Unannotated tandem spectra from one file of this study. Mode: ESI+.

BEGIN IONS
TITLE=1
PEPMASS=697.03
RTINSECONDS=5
653.39 100
679.21 75
678.42 62
680.15 36
677.45 29
579.73 25
638.46 24
681.86 24
637.53 22
650.27 21
END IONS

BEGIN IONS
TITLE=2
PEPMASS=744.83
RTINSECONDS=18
701.44 100
684.37 77
603.48 44
714.36 40
727.31 29
406.39 26
726.40 21
725.60 20
628.60 20
700.33 17
END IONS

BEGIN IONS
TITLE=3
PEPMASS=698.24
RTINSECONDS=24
360.20 100
653.28 23
654.31 20
680.19 18
655.41 14
639.35 9
638.41 8
681.44 8
679.38 8
662.00 7
END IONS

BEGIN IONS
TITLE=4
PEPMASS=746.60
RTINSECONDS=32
703.32 100
604.43 95
605.43 68
702.34 15
704.45 15
727.66 12
408.37 12
463.25 9
603.47 9
728.58 8
END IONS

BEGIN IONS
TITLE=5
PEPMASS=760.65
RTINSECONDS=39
422.22 100
423.19 23
701.29 14
717.41 8
741.53 8
742.43 7
376.31 6
504.22 6
478.25 6
743.46 6
END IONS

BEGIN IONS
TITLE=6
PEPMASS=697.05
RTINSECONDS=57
679.18 100
653.23 66
680.19 38
654.38 24
677.43 20
678.26 19
527.08 16
683.48 15
685.04 15
359.04 14
END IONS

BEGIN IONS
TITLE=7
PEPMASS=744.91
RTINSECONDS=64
603.40 100
406.25 47
701.40 29
725.60 21
390.34 17
726.33 15
727.51 14
407.25 13
729.15 11
684.37 10
END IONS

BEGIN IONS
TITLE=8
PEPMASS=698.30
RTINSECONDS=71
360.20 100
680.25 53
639.24 31
682.48 24
678.58 23
679.34 22
655.36 21
654.35 21
677.32 20
681.24 18
END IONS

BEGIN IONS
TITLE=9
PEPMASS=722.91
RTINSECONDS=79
654.34 100
705.16 80
704.22 68
702.27 49
703.41 47
597.54 43
705.91 43
701.27 41
679.38 41
664.40 41
END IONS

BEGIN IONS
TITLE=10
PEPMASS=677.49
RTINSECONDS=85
560.63 100
659.28 75
618.55 66
660.34 65
658.33 58
558.57 47
648.37 43
608.54 40
550.54 23
633.38 22
END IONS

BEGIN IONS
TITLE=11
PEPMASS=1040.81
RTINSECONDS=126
1020.89 100
1023.49 63
1021.56 55
1022.32 53
1002.64 48
1017.70 41
1028.31 41
1024.56 39
1010.78 34
1005.79 34
END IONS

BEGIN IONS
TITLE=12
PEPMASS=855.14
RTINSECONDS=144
795.45 100
836.20 58
797.42 56
796.54 53
827.16 49
837.39 47
794.58 37
835.60 35
824.74 33
808.47 30
END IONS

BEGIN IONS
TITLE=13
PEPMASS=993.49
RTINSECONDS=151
934.39 100
975.56 96
933.42 85
976.44 67
974.20 65
947.51 64
974.78 63
962.18 50
946.31 46
971.04 46
END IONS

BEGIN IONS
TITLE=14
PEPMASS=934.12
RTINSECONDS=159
915.18 100
874.23 90
877.42 68
286.97 67
916.34 65
816.51 53
873.08 52
905.99 51
914.49 47
918.79 42
END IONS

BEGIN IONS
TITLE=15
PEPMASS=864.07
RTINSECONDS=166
804.37 100
746.51 76
849.67 76
844.75 68
806.12 65
825.61 65
843.89 62
846.11 53
845.52 45
847.63 45
END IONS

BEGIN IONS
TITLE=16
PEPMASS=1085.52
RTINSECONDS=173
1066.71 100
1067.44 46
1062.83 29
1026.16 22
1058.71 18
1059.51 17
1065.66 17
968.27 16
1064.24 15
1062.04 13
END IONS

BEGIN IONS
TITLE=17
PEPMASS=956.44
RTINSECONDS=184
939.44 100
934.18 67
936.28 58
937.55 53
839.36 48
932.45 44
938.39 40
840.35 38
940.36 37
929.88 36
END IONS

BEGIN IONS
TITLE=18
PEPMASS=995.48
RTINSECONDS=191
976.31 100
965.98 99
975.44 96
977.78 92
973.40 79
976.93 74
978.68 64
935.37 63
878.29 61
926.22 55
END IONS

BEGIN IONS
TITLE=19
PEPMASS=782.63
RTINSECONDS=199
723.32 100
722.36 35
599.41 15
724.42 8
598.44 4
END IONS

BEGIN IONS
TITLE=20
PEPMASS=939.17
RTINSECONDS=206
916.54 100
919.21 95
902.26 94
923.28 94
922.42 73
917.33 73
920.91 66
919.73 63
911.86 60
879.36 59
END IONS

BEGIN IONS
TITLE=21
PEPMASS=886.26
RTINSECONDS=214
868.25 100
826.49 81
827.52 78
867.28 71
768.55 65
838.97 58
863.44 55
864.56 54
860.92 49
769.53 47
END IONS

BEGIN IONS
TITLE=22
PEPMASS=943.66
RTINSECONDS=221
924.16 100
826.38 79
920.47 67
922.53 59
896.53 51
897.75 50
825.57 49
884.24 45
926.63 45
925.38 41
END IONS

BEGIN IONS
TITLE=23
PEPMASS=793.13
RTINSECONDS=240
733.44 100
734.42 62
749.36 41
732.47 20
774.49 18
775.67 17
455.08 17
748.46 16
750.47 16
651.51 14
END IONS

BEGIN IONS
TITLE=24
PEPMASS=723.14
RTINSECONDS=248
679.32 100
385.10 73
364.24 60
664.26 43
680.41 42
704.53 42
703.71 34
705.41 33
692.85 27
706.24 23
END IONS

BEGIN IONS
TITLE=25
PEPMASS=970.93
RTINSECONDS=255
632.47 100
912.58 73
952.17 61
911.44 57
933.91 49
924.21 48
853.34 46
854.34 43
926.68 40
947.55 38
END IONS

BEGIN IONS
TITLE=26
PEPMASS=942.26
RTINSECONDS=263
922.58 100
923.39 99
824.36 98
924.26 87
920.61 80
905.72 70
826.32 70
894.70 70
921.61 59
913.23 55
END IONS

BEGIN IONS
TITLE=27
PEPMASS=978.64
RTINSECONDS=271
921.47 100
959.30 89
931.63 53
960.36 49
941.34 43
922.58 33
961.22 33
860.87 30
942.35 30
953.94 29
END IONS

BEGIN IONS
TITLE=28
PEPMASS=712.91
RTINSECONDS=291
669.28 100
694.43 61
374.29 50
695.61 38
693.42 34
670.33 34
652.32 32
653.44 31
375.15 22
654.38 21
END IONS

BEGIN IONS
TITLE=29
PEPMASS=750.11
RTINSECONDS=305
412.17 100
707.36 37
706.40 16
413.27 15
393.72 14
376.31 13
731.34 12
732.37 10
703.46 5
390.24 5
END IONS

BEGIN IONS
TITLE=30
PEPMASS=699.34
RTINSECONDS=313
360.24 100
361.24 83
681.28 21
680.35 10
655.40 9
682.75 9
662.92 9
671.44 8
670.42 8
652.03 7
END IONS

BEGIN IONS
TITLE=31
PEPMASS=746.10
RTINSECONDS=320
604.46 100
703.40 82
727.47 47
408.23 46
605.53 41
726.61 19
702.43 18
463.26 18
489.28 18
728.22 17
END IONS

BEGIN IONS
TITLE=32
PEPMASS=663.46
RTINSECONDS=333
607.21 100
551.17 30
608.23 10
END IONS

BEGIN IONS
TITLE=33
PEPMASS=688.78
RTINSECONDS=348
670.34 100
671.39 99
669.42 72
672.46 57
351.05 49
629.35 43
518.50 40
527.21 38
652.63 36
642.57 32
END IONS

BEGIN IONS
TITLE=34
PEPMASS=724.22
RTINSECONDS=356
681.34 100
386.18 39
706.39 23
385.15 20
705.60 18
707.31 16
364.23 16
704.87 13
680.43 12
708.08 10
END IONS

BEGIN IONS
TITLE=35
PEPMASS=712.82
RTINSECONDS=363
694.14 100
669.39 83
374.27 68
695.71 53
693.28 43
675.90 40
695.12 40
375.13 34
670.40 33
653.37 30
END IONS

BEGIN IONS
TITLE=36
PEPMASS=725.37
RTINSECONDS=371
666.35 100
681.31 56
682.37 26
706.31 15
364.24 14
386.14 12
707.58 12
683.45 10
387.17 9
667.42 9
END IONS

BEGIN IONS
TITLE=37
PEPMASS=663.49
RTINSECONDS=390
546.50 100
607.12 50
594.60 48
544.61 47
604.51 30
644.36 30
645.33 30
626.75 29
536.53 26
616.61 24
END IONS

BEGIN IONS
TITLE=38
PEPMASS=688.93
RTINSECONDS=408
527.08 100
671.44 40
572.79 26
672.35 24
670.43 24
669.30 19
669.82 19
652.47 19
628.56 17
547.45 16
END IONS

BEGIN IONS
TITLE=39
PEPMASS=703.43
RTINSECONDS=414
364.12 100
339.19 19
685.16 18
684.18 17
365.15 13
266.23 11
689.24 9
392.22 9
674.07 8
561.36 7
END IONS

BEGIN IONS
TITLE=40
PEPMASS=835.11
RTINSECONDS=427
774.36 100
775.39 86
833.50 75
776.50 53
817.39 47
718.40 39
815.44 31
816.31 29
818.32 24
716.52 24
END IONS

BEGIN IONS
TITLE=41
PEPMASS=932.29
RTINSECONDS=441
814.46 100
914.48 78
912.66 61
812.45 59
286.96 57
810.48 55
913.45 51
873.64 47
862.40 47
870.58 46
END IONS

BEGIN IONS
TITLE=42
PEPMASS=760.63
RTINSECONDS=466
701.41 100
422.22 88
742.63 49
478.19 49
717.41 42
702.34 36
744.16 28
743.39 28
737.53 28
506.34 26
END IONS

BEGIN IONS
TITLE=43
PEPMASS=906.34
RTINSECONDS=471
789.44 100
788.39 97
790.51 91
847.22 89
888.62 85
859.49 69
848.23 68
889.56 64
887.49 63
882.30 52
END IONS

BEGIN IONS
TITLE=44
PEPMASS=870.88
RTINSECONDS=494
811.45 100
810.44 54
812.48 37
754.36 36
809.51 31
824.43 16
851.09 14
852.19 13
813.54 12
823.53 10
END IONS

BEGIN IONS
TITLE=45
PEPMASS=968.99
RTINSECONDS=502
851.30 100
947.70 94
909.39 94
948.97 88
852.34 87
950.44 67
921.37 67
850.31 67
922.37 65
951.39 57
END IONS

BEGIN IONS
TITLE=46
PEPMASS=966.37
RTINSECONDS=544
907.45 100
840.29 79
848.37 75
850.31 75
908.58 70
948.28 68
920.49 67
949.10 65
906.44 61
919.49 54
END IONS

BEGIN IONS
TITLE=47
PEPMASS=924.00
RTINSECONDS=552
808.49 100
806.38 60
904.49 39
907.03 38
905.38 38
865.34 38
864.24 37
866.30 34
876.52 31
807.42 26
END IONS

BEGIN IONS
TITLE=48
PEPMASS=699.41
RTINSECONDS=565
360.24 100
361.22 93
655.37 19
681.43 18
680.47 13
670.29 13
639.26 11
640.40 9
652.53 8
682.55 8
END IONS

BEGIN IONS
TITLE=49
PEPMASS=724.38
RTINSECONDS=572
681.31 100
364.25 27
666.34 23
386.19 19
664.33 11
682.42 11
680.34 11
705.36 10
706.37 8
665.39 7
END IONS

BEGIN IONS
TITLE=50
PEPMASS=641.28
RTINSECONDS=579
623.28 100
594.99 65
583.25 60
622.21 54
604.93 49
302.90 47
596.34 34
335.37 34
595.63 27
572.40 25
END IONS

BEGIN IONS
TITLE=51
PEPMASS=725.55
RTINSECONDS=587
666.35 100
681.28 58
682.31 27
364.14 20
667.39 13
683.42 11
386.22 8
707.33 8
706.43 7
361.24 4
END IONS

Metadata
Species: Homo sapiens, Escherichia coli
Acquired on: LTQ FT
Time: 24 hours
Method: nanoDESI scan range 600-1200 m/z
Material: A549 epithelial cells
Treatment: phage and E. coli
Title: A549 Epithelial cell Bacteria Interaction NanoDESI-MS/MS
